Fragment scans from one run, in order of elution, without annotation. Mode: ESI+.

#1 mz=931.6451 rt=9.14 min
108.0871 4
137.0539 2
162.0451 4
230.2181 2
233.1765 4
234.1771 4
242.0608 3
267.1965 2
273.1479 4
454.3052 2
471.3327 3
490.3391 2
495.1538 3
524.0092 3
533.8752 3
590.3058 2
615.8010 2
640.9903 4
711.0537 2
728.9964 3
779.4457 3
810.2055 2
825.5902 3
844.5634 2
885.1620 3
901.0369 3
911.5765 3
916.0559 2
927.6392 5
928.6743 3
929.1783 5
929.6395 12
929.7581 4
929.9186 2
930.1030 3
931.6456 100

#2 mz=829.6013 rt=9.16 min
99.0834 5
186.1192 6
190.0591 5
190.0832 6
195.1489 6
223.0896 8
251.0943 8
255.2355 5
268.1599 5
273.2361 7
338.9793 5
474.2939 4
477.2033 4
492.0270 5
493.0811 5
505.3554 5
525.4481 5
554.3768 4
595.3075 4
601.3961 5
603.3937 4
619.4299 4
629.5410 4
629.7523 5
637.0164 7
658.3447 4
663.0212 5
669.5649 6
778.4739 5
825.5784 4
826.0789 4
826.3415 4
826.5910 5
827.6088 14
828.0880 5
829.6008 100

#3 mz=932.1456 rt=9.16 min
115.0760 6
157.1042 4
210.0345 3
254.9066 4
291.0780 3
313.2404 5
317.0116 3
321.2028 3
322.2219 4
469.2048 3
501.2931 4
519.0136 3
559.4163 3
621.4152 3
644.3844 4
727.9988 3
769.9900 5
770.9884 5
836.6039 4
846.6230 4
851.5958 5
852.5884 4
853.5944 6
856.5740 3
866.1385 4
868.1856 3
880.3066 5
894.1556 4
904.7511 4
928.1470 4
928.9445 3
929.1636 3
929.6603 9
930.1816 16
930.6379 30
932.1405 100

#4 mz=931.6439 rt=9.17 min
99.0819 2
118.0912 2
151.0835 2
159.1382 2
161.1047 3
171.0884 3
197.1420 3
302.2259 4
317.1895 2
337.1416 2
371.2430 2
425.2289 3
447.2344 2
449.7311 2
466.1951 2
552.1576 2
602.4973 2
619.0053 2
674.3029 2
749.0585 3
777.0139 2
881.2856 3
885.2867 2
899.2100 3
910.9506 2
921.5930 3
927.6492 2
927.8890 4
928.6873 3
928.8076 2
929.1714 4
929.5777 2
929.6661 8
931.6390 100

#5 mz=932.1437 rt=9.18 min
101.1000 5
155.0682 4
164.0929 4
207.1171 5
223.1288 5
232.0703 4
234.1549 4
248.9290 4
253.1108 3
265.1336 3
297.1206 3
487.3596 3
544.8892 3
545.3669 3
621.3881 4
832.6808 4
839.5334 3
880.6010 4
889.0409 3
900.5898 3
908.1563 4
909.6497 4
909.7360 3
927.9481 4
928.1705 7
928.7223 5
929.1722 7
929.6400 15
929.6890 9
929.8807 3
930.1425 4
930.1920 5
930.2379 4
930.5606 4
930.6381 39
932.1422 100

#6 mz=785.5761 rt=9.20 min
81.0287 4
87.0432 3
117.0919 4
158.0679 4
169.0961 3
175.1366 6
177.1118 5
186.1277 5
225.0670 4
229.0926 5
251.1253 5
254.9562 4
261.1412 6
262.2017 4
281.1497 5
284.8604 4
316.9711 4
339.2012 4
345.0011 4
351.7286 5
374.2747 7
393.3624 5
395.2401 4
411.3722 7
624.8922 5
626.5632 6
704.5063 4
722.9747 4
731.1334 5
731.4846 5
742.1160 4
778.7795 4
782.4041 8
783.5513 7
783.8606 9
785.5679 100

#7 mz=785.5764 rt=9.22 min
137.0569 3
181.0827 4
207.1343 3
213.1203 3
215.1503 3
216.0323 3
227.2076 5
234.0126 3
234.1846 3
245.1360 4
282.2833 3
405.1299 3
427.2310 3
435.2822 3
453.2995 3
485.3109 4
496.2575 3
503.3249 3
527.8898 3
531.3241 4
543.3040 3
599.0294 3
619.4208 3
706.9665 3
729.6464 3
776.1578 3
781.5562 4
781.6071 3
781.8483 3
782.1591 4
782.5596 3
782.6183 3
782.6476 4
782.7228 4
783.5471 5
785.5754 100

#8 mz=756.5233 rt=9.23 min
133.0839 6
167.1433 4
175.1307 5
207.0220 4
237.1136 7
243.1756 6
272.2081 7
281.1347 5
297.1942 5
331.2136 5
344.9053 5
355.1771 5
367.1382 4
389.2541 4
395.2903 7
398.2256 5
446.3810 6
454.2798 5
474.3550 5
489.3097 4
507.2880 6
517.2275 5
553.3065 5
706.3069 7
735.1064 5
739.5103 6
740.4194 7
753.2653 11
753.5193 9
753.5737 16
753.6234 6
753.7804 5
754.0428 11
754.4457 4
754.5763 17
756.5306 100

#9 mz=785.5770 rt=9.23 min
97.0671 5
99.0805 5
107.0886 5
117.0996 6
121.0904 5
137.0987 6
179.0727 6
251.1428 5
262.7170 5
271.1215 6
277.2078 5
279.1808 5
284.2598 5
300.9189 7
304.0580 5
321.1740 5
323.3491 6
395.9552 5
396.3337 5
423.2583 5
467.3974 5
474.3159 7
503.3175 7
512.6733 5
527.3275 5
538.3698 6
570.7083 7
583.9055 5
649.2495 6
688.1164 5
747.4274 5
757.0271 7
763.6585 6
783.5404 9
783.6060 6
785.5743 100

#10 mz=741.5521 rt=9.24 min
81.0312 4
101.0966 5
117.0764 4
139.0695 4
184.8925 4
203.1430 6
208.9138 3
211.0994 4
214.1593 4
237.1283 4
243.1754 4
247.0550 5
265.0840 4
269.1653 4
310.3122 4
314.7083 5
379.2226 4
405.0912 5
417.3216 4
429.7830 5
431.2776 4
486.2874 3
487.3568 4
489.3122 3
524.3402 4
524.6813 4
637.3364 4
659.4835 5
686.7911 4
728.9967 4
738.5110 4
738.5760 4
739.2696 5
739.4871 4
739.5157 7
741.5466 100

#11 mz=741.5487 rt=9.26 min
81.0366 4
101.0947 3
116.1168 4
130.0720 3
159.1166 3
173.1581 3
177.1082 3
185.1342 5
214.1572 9
231.2107 3
232.1966 3
235.1804 4
239.8249 3
249.1171 3
272.2082 4
283.1603 4
297.2138 3
301.2174 8
333.1859 3
343.2101 5
356.0374 3
363.9089 3
407.2984 4
435.0752 3
455.2495 3
485.2836 8
578.4931 3
583.4121 3
599.4390 3
641.9497 3
672.4471 3
709.4938 3
738.4924 3
738.5354 3
739.5715 7
741.5464 100

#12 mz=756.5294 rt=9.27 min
81.0338 2
123.0396 2
140.1084 2
159.1411 2
177.1144 3
194.9840 3
204.1144 2
214.1555 2
243.1734 4
271.1660 2
291.2165 2
301.7207 3
303.2083 2
330.2349 2
330.7400 2
353.2697 2
427.2903 4
461.2640 3
498.2712 2
525.3031 2
533.0868 2
562.8542 2
585.4629 2
586.2495 2
669.8836 3
685.5051 3
725.6987 2
735.1758 2
744.3107 3
753.5427 3
753.6078 5
754.0223 3
754.4976 3
754.5609 9
756.5266 100

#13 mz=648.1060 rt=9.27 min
85.0992 8
108.0847 8
135.1164 8
175.1316 7
186.1270 10
195.1298 7
229.1353 6
233.1754 10
235.1320 7
244.1646 7
279.2304 7
325.2072 9
380.2471 11
380.4507 9
381.2674 9
447.3221 6
473.2928 9
488.3213 7
500.3597 6
545.3583 12
559.4975 7
582.7881 7
587.4885 8
610.4024 6
628.5173 8
641.9336 7
644.9834 16
645.4426 9
645.4899 16
645.5494 8
646.1202 10
646.3416 9
646.4391 8
646.5192 8
648.1031 100

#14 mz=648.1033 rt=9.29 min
101.0956 8
108.0850 6
115.0787 7
181.2017 8
228.8132 8
230.1546 8
239.0921 8
267.1824 12
271.1549 7
282.2856 7
283.1129 7
322.8160 6
351.2623 10
379.7422 8
475.1087 7
483.1313 8
545.3706 8
573.4468 7
608.4095 12
612.4133 7
621.4156 6
628.7582 6
632.5562 10
641.5151 9
644.9768 10
645.2630 6
645.4327 16
645.5065 16
646.4703 8
648.1118 100

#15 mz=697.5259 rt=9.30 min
99.0787 6
122.0319 6
131.0865 6
178.9050 5
183.1060 9
190.9066 12
191.1314 6
203.1827 10
205.1440 6
225.1119 6
242.2029 5
244.1600 7
249.1373 6
303.1927 5
363.1438 6
371.2112 6
383.3035 7
388.2691 6
395.3890 5
427.1912 6
459.3114 7
493.6543 7
496.3163 8
507.3967 5
559.3065 6
576.5084 9
631.4636 6
660.2844 9
681.7449 6
693.6284 6
694.5588 8
694.9647 7
695.2574 11
695.5112 10
695.9991 8
697.5248 100

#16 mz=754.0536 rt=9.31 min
80.9479 28
108.0843 29
115.0770 31
133.9759 28
173.0785 34
175.1229 34
181.0855 37
197.1198 33
209.0811 28
214.1557 27
282.2872 26
321.2314 28
328.1981 26
330.8448 34
350.2785 27
355.2809 33
364.2608 29
389.2372 28
395.3186 30
437.3377 36
487.3884 34
499.3512 29
518.0898 29
551.3676 31
661.0437 28
720.9755 50
744.8607 29
745.8447 31
750.5112 38
751.0065 32
751.3343 28
751.5099 33
751.5721 30
754.0477 100

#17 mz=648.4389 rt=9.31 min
81.9216 4
87.0452 3
99.0782 6
108.0870 4
157.1039 4
166.1254 5
177.1259 3
186.1292 7
206.1417 4
211.1331 4
215.1413 5
250.2510 4
266.8350 4
267.1830 9
275.2098 3
286.1497 4
295.2588 3
333.1940 4
349.1681 4
360.2627 4
414.2946 4
465.0654 5
544.1190 4
645.4581 5
645.5265 5
646.4411 6
648.4422 100

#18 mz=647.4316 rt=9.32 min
79.0626 11
87.0447 13
101.0969 10
108.0884 12
117.0888 9
121.0666 10
137.1056 11
141.0511 9
157.1169 11
184.1027 12
184.8924 10
186.1271 12
233.1724 10
261.0841 9
271.1152 12
271.1368 16
314.1462 10
324.8837 12
345.2235 9
351.3191 10
367.2155 11
381.2193 10
388.2617 11
389.2531 11
429.2785 11
467.8179 11
468.9244 10
535.8710 12
628.5205 11
631.6284 10
644.4838 36
644.9846 19
645.4835 22
647.4363 100

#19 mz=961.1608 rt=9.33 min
87.0454 7
99.0728 8
155.0774 9
195.0889 7
291.9704 7
293.0905 6
309.2359 8
319.2318 9
320.2586 7
352.8028 6
559.4800 7
627.1032 6
637.4939 6
645.9277 10
661.4534 7
718.9132 6
763.5155 7
780.0145 7
792.2364 6
793.0976 10
826.0668 12
835.6055 7
911.5179 6
923.6474 6
949.6379 6
953.5663 7
955.8625 7
957.1808 7
957.6429 7
957.9935 6
958.6722 7
958.7200 13
959.1011 6
959.1504 7
959.6595 43
961.1713 100

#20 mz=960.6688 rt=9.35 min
115.0728 4
211.1242 4
214.9951 4
244.1663 4
286.0846 8
337.1093 4
360.2072 4
371.2439 4
373.2285 4
375.2004 5
479.2958 4
535.4293 4
638.4566 5
737.4917 4
756.5476 4
775.0210 4
775.3832 4
792.6400 7
794.5308 4
800.0056 4
814.5832 4
816.0073 4
851.5696 5
880.1690 4
880.2727 6
887.0928 4
893.6017 4
899.6069 4
953.4323 4
956.6091 5
956.6994 5
957.7037 4
958.2292 4
958.6561 7
959.1555 7
960.6623 100

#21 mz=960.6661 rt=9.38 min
101.0968 3
111.1158 3
132.9911 2
174.0841 4
233.1665 2
263.1968 3
341.1964 3
342.7420 3
374.7872 4
423.1258 3
505.3432 3
561.3939 5
564.3703 3
577.9296 4
619.3923 3
650.4520 2
783.5049 2
793.5128 4
809.5253 3
834.6627 3
851.5690 3
883.6652 2
899.6815 4
912.6176 2
937.0454 3
943.0355 2
954.7265 2
956.9710 3
957.1735 5
957.5432 4
957.6718 6
958.1248 3
958.1824 4
958.6983 11
958.7999 5
960.6628 100

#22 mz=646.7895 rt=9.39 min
81.0306 53
97.0680 33
108.0864 73
113.1301 31
117.0894 40
205.0710 38
233.1737 31
247.1588 53
251.1601 38
255.1490 33
268.9977 38
302.2092 34
306.2088 39
341.0301 34
371.7300 45
381.0155 39
389.2437 53
476.1894 41
522.3360 32
554.8661 38
582.9294 31
621.4282 44
635.4466 33
643.3104 42
643.4905 42
644.0195 35
644.4806 100

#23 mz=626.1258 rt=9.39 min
245.9397 2
247.9323 2
289.9460 2
311.9486 2
477.9883 3
478.9937 4
540.0027 3
541.0094 6
622.0270 15
623.0315 100
624.0339 18

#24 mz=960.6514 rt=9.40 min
115.0504 4
173.0770 4
214.1107 4
239.0910 3
258.1600 4
271.9736 4
275.1473 3
291.2205 3
339.2451 4
355.0001 4
412.0179 3
434.2449 4
445.2781 4
456.9951 3
501.2793 3
504.3091 4
531.4031 4
545.3604 3
562.3697 3
571.4434 3
603.4315 4
659.4887 5
699.0933 3
699.4523 4
701.3181 3
739.5170 3
794.2584 4
882.4005 4
903.6901 4
910.9446 4
915.6099 3
956.6331 5
957.1634 5
958.2076 5
958.7068 20
960.6645 100

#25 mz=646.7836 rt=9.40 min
115.0731 81
117.0920 100
123.0405 51
124.1284 41
186.1197 35
217.1124 52
231.1544 55
232.8037 37
233.1781 59
273.1846 39
309.1299 35
349.7148 39
369.3003 35
369.7527 37
421.9470 36
436.2446 36
459.2943 39
479.3289 53
516.8382 37
577.5291 37
589.3827 36
612.4131 43
621.4016 39
641.4521 51
642.9929 37
643.3905 43
644.3912 35
644.4932 43
644.9911 60

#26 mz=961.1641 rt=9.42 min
117.0868 4
149.0970 4
175.1369 4
223.1072 4
229.1447 3
231.2099 4
233.1794 3
263.2156 5
288.1532 5
316.2040 4
317.2123 8
323.2198 4
323.9678 4
339.2762 4
360.7491 3
413.9623 4
424.2454 5
429.8885 5
523.3976 5
634.8485 5
673.4407 3
709.1509 3
729.4951 4
734.7000 3
737.6719 4
768.5015 4
778.5068 3
792.5934 5
796.4731 4
867.7762 4
919.6080 4
956.6725 6
958.6919 7
959.2176 4
959.5945 4
961.1707 100

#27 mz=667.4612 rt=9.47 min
101.0842 6
117.0889 7
132.1050 7
181.0828 6
206.1346 7
213.7962 7
224.2021 12
247.8304 5
264.2663 8
300.2905 7
341.2791 6
380.2447 6
406.9455 5
433.2348 7
439.8102 8
456.3125 6
554.3662 7
648.0886 8
648.7779 6
664.4766 7
664.5416 9
665.4384 29
667.4517 100

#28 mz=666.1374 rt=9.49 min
117.0925 44
121.0349 52
166.1295 40
186.1226 70
187.1297 41
191.1837 41
216.9203 44
235.1911 48
247.8257 49
251.0629 40
297.1995 54
319.1292 44
325.2232 48
334.3282 44
363.1877 46
373.2613 40
407.2614 48
410.9716 44
417.2489 38
439.2270 51
582.8910 41
621.4752 44
631.3476 43
643.4537 40
663.4664 100

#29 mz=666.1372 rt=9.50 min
108.0842 32
117.0921 62
156.0937 25
175.1315 31
178.9637 38
211.1674 32
223.1135 29
229.1466 31
247.8274 34
272.1772 31
273.1594 30
285.8506 28
310.2370 25
313.1389 50
313.1916 26
327.0780 31
350.2053 29
387.2335 28
494.5642 25
495.2476 37
550.3814 30
563.3815 34
607.5092 27
621.4172 42
663.4445 54
663.4969 52
664.0609 29
664.4737 100

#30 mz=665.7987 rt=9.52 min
117.0914 48
159.1400 23
165.0611 31
176.7858 25
190.9027 29
195.1560 31
228.1417 21
244.1688 49
267.1927 28
273.1810 27
297.1649 25
307.0652 23
325.2096 22
339.0719 26
383.2618 27
415.2990 24
421.1876 23
487.3623 25
497.2662 23
517.2888 28
559.0079 26
577.0965 26
662.5718 22
663.3744 23
663.4739 100
663.5341 30

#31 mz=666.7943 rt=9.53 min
117.0883 13
186.1280 12
238.2502 11
250.2619 14
273.1813 10
302.7123 10
305.8760 14
313.2032 15
316.8460 10
333.2091 10
369.9111 11
389.2689 16
439.2026 13
440.1548 11
443.1895 13
551.3302 16
564.3653 10
617.0223 10
641.4622 12
647.5983 11
660.4713 11
663.1839 11
663.4614 13
663.5018 20
664.4541 21
666.7859 100

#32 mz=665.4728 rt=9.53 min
81.0286 47
87.0495 38
117.0928 40
157.1008 42
194.9895 32
247.8318 64
267.1727 59
286.1828 29
293.1480 29
329.2024 30
331.2061 46
392.2544 29
478.2780 35
483.3523 30
494.6608 35
496.3475 43
505.3393 57
554.8741 34
563.4148 27
583.4245 33
607.3912 56
621.4132 47
642.4445 32
644.5602 40
646.5160 37
662.0983 38
663.4099 35
663.4757 100
665.4648 48

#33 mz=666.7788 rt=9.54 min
81.0323 31
87.0472 32
101.0916 29
166.1227 32
169.1054 36
236.2373 28
278.2550 30
279.0295 28
284.8114 31
302.1968 57
385.2366 60
389.2465 61
398.2877 29
434.3226 40
438.7846 39
466.2964 30
512.1393 33
551.3279 37
583.9001 30
597.3143 33
609.4950 33
663.4467 58
663.5175 29
664.4553 31
664.4920 41
664.9540 31
666.7717 100

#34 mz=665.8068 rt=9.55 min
108.0849 44
115.0764 47
129.0541 45
169.1917 44
215.0685 47
234.1727 67
256.1154 44
267.1941 44
271.1549 55
271.2002 61
279.1717 42
305.8689 48
331.2007 53
363.9132 56
396.2512 42
447.2987 44
495.2646 42
503.2492 45
505.3441 48
552.3292 42
605.0337 50
642.4320 76
648.6264 50
660.0775 42
662.5822 42
663.4561 83
663.5151 100

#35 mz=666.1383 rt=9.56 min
108.0878 42
117.0934 100
176.1329 39
177.1185 57
186.1315 31
193.7793 34
196.1439 45
228.8179 34
233.1763 50
244.1643 51
247.8309 44
255.1748 31
256.1844 34
267.1763 56
273.1948 31
297.1976 37
305.8768 33
311.1935 32
313.1669 33
331.7348 33
386.2652 33
389.2547 43
412.3499 32
484.1150 30
525.8442 32
551.3250 33
566.1959 38
649.4688 38
652.5439 36
663.4694 64
663.5363 30
664.4614 45

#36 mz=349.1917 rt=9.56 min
181.0381 40
181.0724 30
197.0787 33
249.1103 25
294.1681 30
339.0941 32
347.1205 40
347.1664 100

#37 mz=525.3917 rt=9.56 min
107.0501 5
107.0855 6
123.0378 4
133.0980 6
149.0858 5
162.1369 5
187.0815 4
187.8581 7
190.9019 6
208.9145 4
237.1180 5
237.1591 5
245.0798 4
251.0838 5
271.2439 16
273.1073 4
283.1029 4
310.3358 5
345.1343 5
347.1729 5
371.0455 6
508.4128 6
511.2154 5
522.5956 100
522.6641 5
523.2252 5
523.2999 5
523.4325 14
523.6071 40
525.3919 17

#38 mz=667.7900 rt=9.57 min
101.0852 2
118.0967 3
123.0450 3
157.1038 2
175.1327 6
250.1804 3
264.2419 2
270.2659 2
273.1862 3
305.8763 4
332.0551 2
342.2274 3
344.9026 3
360.2678 2
366.3766 3
466.2968 4
524.8502 2
554.3783 4
598.2855 3
650.6339 5
659.2005 2
662.2549 2
665.3757 3
665.4460 5
665.6597 3
665.7904 7
665.9525 5
666.2062 4
667.7900 100

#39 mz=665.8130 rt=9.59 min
101.1011 40
115.9830 41
117.0915 88
159.1406 75
175.1335 45
233.1720 56
251.8189 38
255.0551 44
258.9833 41
272.1819 49
286.1766 44
319.1899 47
328.0799 44
331.2088 40
331.2381 47
364.2435 51
403.2040 45
409.2783 56
427.9239 41
429.2906 88
600.5381 40
607.4008 41
611.4230 45
623.8252 47
663.4697 100
664.2023 40

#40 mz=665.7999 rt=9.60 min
117.0881 80
224.9257 52
264.7579 46
267.1724 49
271.1318 39
299.6763 46
312.3270 39
313.2156 55
385.2326 58
407.2996 39
439.1999 61
447.3011 48
453.3426 39
525.8731 48
549.9799 39
604.2610 43
633.9940 58
654.5207 54
661.8204 48
662.4456 39
662.4902 46
663.3447 54
663.4073 72
663.4675 100
